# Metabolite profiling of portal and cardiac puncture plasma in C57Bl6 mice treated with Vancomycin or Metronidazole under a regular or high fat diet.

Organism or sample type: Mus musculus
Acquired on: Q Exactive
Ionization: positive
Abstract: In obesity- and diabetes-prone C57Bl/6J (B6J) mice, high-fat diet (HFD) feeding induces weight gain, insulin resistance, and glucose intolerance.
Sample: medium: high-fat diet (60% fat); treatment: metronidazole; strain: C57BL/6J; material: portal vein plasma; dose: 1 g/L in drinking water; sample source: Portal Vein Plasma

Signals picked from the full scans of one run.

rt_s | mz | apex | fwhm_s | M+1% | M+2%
391 | 87.055 | 1.7e5 | 9 | - | -
392 | 102.127 | 1.7e6 | 1 | - | -
392 | 101.070 | 7.9e5 | 11 | 9 | -
392 | 427.276 | 4.1e5 | 3 | - | -
393 | 136.047 | 1.9e6 | 1 | - | -
393 | 399.305 | 7.3e5 | 3 | 26 | -
393 | 102.127 | 1.8e6 | 4 | 8 | -
393 | 200.073 | 6.6e5 | 3 | 13 | -
393 | 115.062 | 3.7e5 | 1 | - | -
393 | 100.075 | 2.1e5 | 5 | - | -
394 | 115.069 | 2.1e6 | 1 | 9 | -
394 | 201.068 | 3.0e5 | 2 | - | -
394 | 158.153 | 2.9e5 | 3 | - | -
394 | 291.043 | 2.0e5 | 3 | - | -
394 | 521.333 | 2.1e5 | 3 | - | -
394 | 289.045 | 4.3e5 | 3 | - | -
394 | 160.132 | 3.4e5 | 3 | 7 | -
394 | 456.402 | 1.8e5 | 2 | 30 | -
394 | 790.566 | 2.3e6 | 2 | 54 | -
394 | 790.603 | 7.7e5 | 3 | 47 | 11
394 | 86.071 | 3.4e5 | 3 | - | -
395 | 249.105 | 8.9e5 | 3 | 8 | -
395 | 520.330 | 7.6e5 | 4 | - | -
395 | 115.062 | 6.5e5 | 2 | 5 | -
395 | 489.222 | 2.3e5 | 3 | - | -
395 | 173.070 | 1.4e6 | 2 | 12 | -
395 | 354.182 | 9.4e5 | 3 | 20 | 4
395 | 604.350 | 6.6e5 | 5 | 29 | -
396 | 415.300 | 3.6e5 | 3 | 29 | -
396 | 173.070 | 1.6e6 | 2 | 11 | -
396 | 766.567 | 2.6e6 | 3 | 49 | -
397 | 86.948 | 5.5e5 | 1 | - | -
397 | 87.060 | 2.4e5 | 1 | - | -
397 | 101.070 | 1.9e5 | 6 | - | -
397 | 89.617 | 2.5e5 | 3 | - | -
397 | 89.615 | 1.8e5 | 3 | - | -
398 | 794.597 | 2.7e6 | 4 | 48 | -
398 | 427.386 | 2.1e5 | 3 | 27 | -
398 | 87.060 | 1.2e6 | 1 | 3 | -
398 | 146.091 | 2.0e5 | 4 | - | -
398 | 796.576 | 2.6e6 | 4 | 47 | -
398 | 792.582 | 1.5e6 | 4 | 53 | -
399 | 796.612 | 1.0e6 | 4 | - | -
399 | 87.173 | 4.6e5 | 2 | - | -
399 | 159.091 | 4.7e5 | 3 | 13 | -
399 | 87.171 | 4.6e5 | 3 | - | -
399 | 87.060 | 2.5e6 | 3 | - | -
399 | 797.616 | 5.0e5 | 4 | - | -
399 | 792.545 | 3.2e5 | 3 | 73 | -
399 | 794.560 | 3.1e5 | 5 | 62 | -
399 | 132.080 | 1.8e5 | 2 | - | -
400 | 428.370 | 9.4e5 | 3 | 26 | -
400 | 87.396 | 9.2e5 | 1 | - | -
400 | 195.638 | 4.6e5 | 2 | - | -
400 | 778.531 | 3.2e5 | 3 | 42 | -
400 | 146.059 | 2.1e5 | 3 | - | -
400 | 195.889 | 1.9e5 | 2 | - | -
400 | 87.396 | 2.4e6 | 1 | - | -
400 | 234.068 | 1.5e6 | 2 | 10 | -
400 | 87.508 | 1.1e6 | 1 | - | -
400 | 768.546 | 6.7e5 | 2 | 45 | -
400 | 237.085 | 1.7e5 | 3 | - | -
400 | 426.355 | 1.2e6 | 3 | 43 | -
400 | 196.141 | 2.0e5 | 2 | - | -
401 | 798.588 | 4.6e5 | 5 | 51 | -
401 | 742.569 | 7.0e5 | 3 | 52 | -
401 | 87.733 | 1.9e5 | 2 | - | -
402 | 87.174 | 1.6e6 | 3 | - | -
402 | 209.091 | 3.1e5 | 3 | - | -
402 | 196.897 | 2.3e5 | 3 | - | -
402 | 380.253 | 1.9e5 | 3 | - | -
402 | 87.508 | 2.8e6 | 3 | - | -
402 | 87.173 | 1.0e6 | 3 | - | -
402 | 196.646 | 5.7e5 | 3 | - | -
402 | 87.619 | 5.0e5 | 2 | - | -
402 | 117.065 | 3.1e5 | 4 | - | -
402 | 429.315 | 3.0e6 | 3 | 24 | -
402 | 787.520 | 6.0e5 | 3 | - | -
402 | 771.565 | 4.6e5 | 3 | - | -
402 | 301.119 | 3.2e5 | 3 | - | -
402 | 87.733 | 2.5e5 | 2 | - | -
402 | 84.282 | 3.0e6 | 2 | - | -
402 | 84.507 | 8.4e5 | 1 | - | -
402 | 787.656 | 6.0e5 | 3 | - | -
402 | 87.622 | 5.0e5 | 3 | - | -
402 | 754.531 | 3.2e5 | 4 | - | -
402 | 84.505 | 2.4e5 | 1 | - | -
402 | 771.600 | 2.2e5 | 4 | - | -
403 | 84.393 | 1.7e6 | 1 | - | -
403 | 770.561 | 8.0e5 | 4 | - | -
404 | 84.507 | 1.7e6 | 2 | - | -
404 | 424.339 | 4.1e5 | 4 | 35 | -
404 | 178.133 | 3.4e5 | 4 | - | -
404 | 184.072 | 1.4e6 | 12 | - | -
404 | 760.501 | 3.3e5 | 3 | - | -
404 | 270.216 | 2.8e5 | 3 | - | -
405 | 84.059 | 2.0e5 | 5 | - | -
405 | 379.129 | 1.8e5 | 3 | - | -
405 | 84.730 | 1.7e5 | 3 | - | -
405 | 84.507 | 2.0e6 | 3 | - | -
405 | 84.619 | 9.8e5 | 5 | - | -
405 | 84.617 | 5.2e5 | 5 | - | -
405 | 759.473 | 3.3e5 | 4 | - | -
405 | 189.889 | 2.9e5 | 5 | - | -
405 | 189.639 | 7.5e5 | 5 | - | -
406 | 770.054 | 2.4e5 | 3 | - | -
406 | 744.547 | 1.6e6 | 3 | 54 | -
406 | 744.584 | 2.2e6 | 3 | 42 | -
406 | 400.339 | 1.9e6 | 3 | 28 | -
406 | 746.562 | 1.3e6 | 4 | 49 | -
407 | 768.580 | 2.9e5 | 4 | - | -
407 | 81.393 | 2.5e5 | 3 | - | -
407 | 769.550 | 2.2e5 | 3 | - | -
407 | 84.731 | 1.8e5 | 2 | - | -
407 | 730.532 | 2.0e6 | 3 | 48 | -
407 | 102.127 | 1.4e6 | 2 | - | -
407 | 81.616 | 8.9e5 | 2 | - | -
407 | 774.628 | 3.2e5 | 5 | 64 | -
407 | 166.085 | 1.9e6 | 1 | - | -
407 | 748.576 | 7.4e5 | 3 | 43 | -
407 | 718.568 | 7.0e5 | 3 | 46 | -
407 | 774.556 | 4.3e5 | 3 | 56 | -
407 | 781.044 | 2.3e5 | 5 | 70 | -
407 | 776.604 | 1.7e5 | 6 | - | -
407 | 564.355 | 5.3e5 | 3 | 37 | -
407 | 791.627 | 4.3e5 | 5 | - | -
407 | 81.728 | 4.2e5 | 3 | - | -
407 | 234.097 | 4.1e5 | 3 | - | -
407 | 398.323 | 3.2e5 | 3 | - | -
407 | 90.976 | 2.2e5 | 1 | - | -
407 | 716.552 | 1.8e5 | 2 | - | -
408 | 81.616 | 1.0e6 | 2 | - | -
408 | 720.547 | 5.7e5 | 3 | 50 | 21
408 | 206.091 | 4.8e5 | 3 | 12 | -
408 | 232.081 | 3.4e5 | 3 | - | -
408 | 309.178 | 2.6e5 | 9 | - | -
408 | 81.727 | 2.5e5 | 3 | - | -
408 | 228.073 | 2.4e5 | 4 | - | -
408 | 768.543 | 2.3e5 | 3 | 93 | -
408 | 120.080 | 1.7e6 | 1 | - | -
408 | 81.615 | 6.1e5 | 3 | - | -
408 | 254.063 | 2.2e5 | 3 | - | -
408 | 246.077 | 1.8e5 | 8 | - | -
408 | 704.516 | 1.7e5 | 2 | 54 | -
408 | 167.089 | 2.5e6 | 1 | - | -
408 | 720.583 | 1.8e6 | 4 | 45 | 11
408 | 706.532 | 1.6e6 | 3 | 43 | -
408 | 648.375 | 1.2e6 | 4 | 29 | 11
408 | 88.075 | 3.6e5 | 4 | - | -
409 | 102.127 | 1.9e6 | 2 | - | -
409 | 118.064 | 2.9e5 | 8 | - | -
409 | 128.130 | 1.2e6 | 1 | - | -
409 | 653.330 | 1.7e5 | 5 | 32 | -
409 | 301.282 | 4.3e5 | 3 | 22 | -
409 | 371.324 | 2.8e5 | 4 | 26 | -
409 | 393.306 | 2.5e5 | 3 | 19 | -
409 | 742.565 | 1.9e5 | 5 | 41 | -
410 | 193.096 | 1.2e6 | 3 | 11 | -
410 | 213.062 | 7.1e5 | 3 | 13 | -
410 | 347.139 | 5.4e5 | 3 | 18 | 4
410 | 176.069 | 4.3e5 | 3 | 13 | -
410 | 191.080 | 1.2e6 | 3 | 11 | -
410 | 144.981 | 8.7e5 | 4 | 7 | 61
410 | 272.206 | 4.1e5 | 3 | 14 | -
410 | 369.121 | 2.6e5 | 2 | - | -
410 | 221.091 | 6.9e5 | 3 | 15 | -
410 | 131.048 | 4.5e5 | 2 | 6 | -
410 | 190.085 | 3.2e5 | 3 | 9 | 42
410 | 114.065 | 3.1e5 | 7 | - | -
410 | 130.108 | 1.7e5 | 3 | - | -
411 | 149.059 | 6.9e5 | 3 | 11 | -
411 | 167.083 | 3.4e5 | 3 | - | -
411 | 210.049 | 2.0e6 | 4 | - | -
411 | 127.124 | 9.8e5 | 3 | - | -
411 | 427.300 | 3.4e5 | 7 | 18 | -
411 | 207.112 | 2.1e5 | 2 | - | -
411 | 103.054 | 1.8e5 | 4 | - | -
411 | 188.067 | 2.6e5 | 2 | - | -
411 | 397.108 | 1.8e5 | 3 | - | -
411 | 405.158 | 1.7e5 | 3 | - | -
412 | 776.572 | 2.4e5 | 4 | 52 | 23
412 | 157.109 | 1.9e5 | 3 | - | -
412 | 218.099 | 1.0e6 | 3 | 10 | -
412 | 211.052 | 2.3e5 | 4 | - | -
412 | 370.292 | 4.5e5 | 3 | 22 | -
412 | 151.096 | 3.3e5 | 34 | - | -
412 | 135.101 | 2.3e5 | 7 | - | -
412 | 88.112 | 5.9e5 | 2 | 6 | -
412 | 130.158 | 4.2e5 | 6 | - | -
413 | 372.308 | 4.8e5 | 3 | 21 | -
413 | 116.143 | 2.5e5 | 4 | - | -
413 | 100.111 | 2.5e5 | 10 | - | -
413 | 145.169 | 2.9e5 | 12 | - | -
413 | 347.148 | 6.3e5 | 3 | - | -
413 | 128.081 | 4.2e5 | 1 | - | -
413 | 369.130 | 1.8e5 | 2 | 26 | -
414 | 171.184 | 5.6e5 | 36 | 12 | -
414 | 135.101 | 2.1e5 | 6 | 7 | -
414 | 130.097 | 5.2e5 | 4 | - | -
414 | 83.060 | 3.2e5 | 13 | - | -
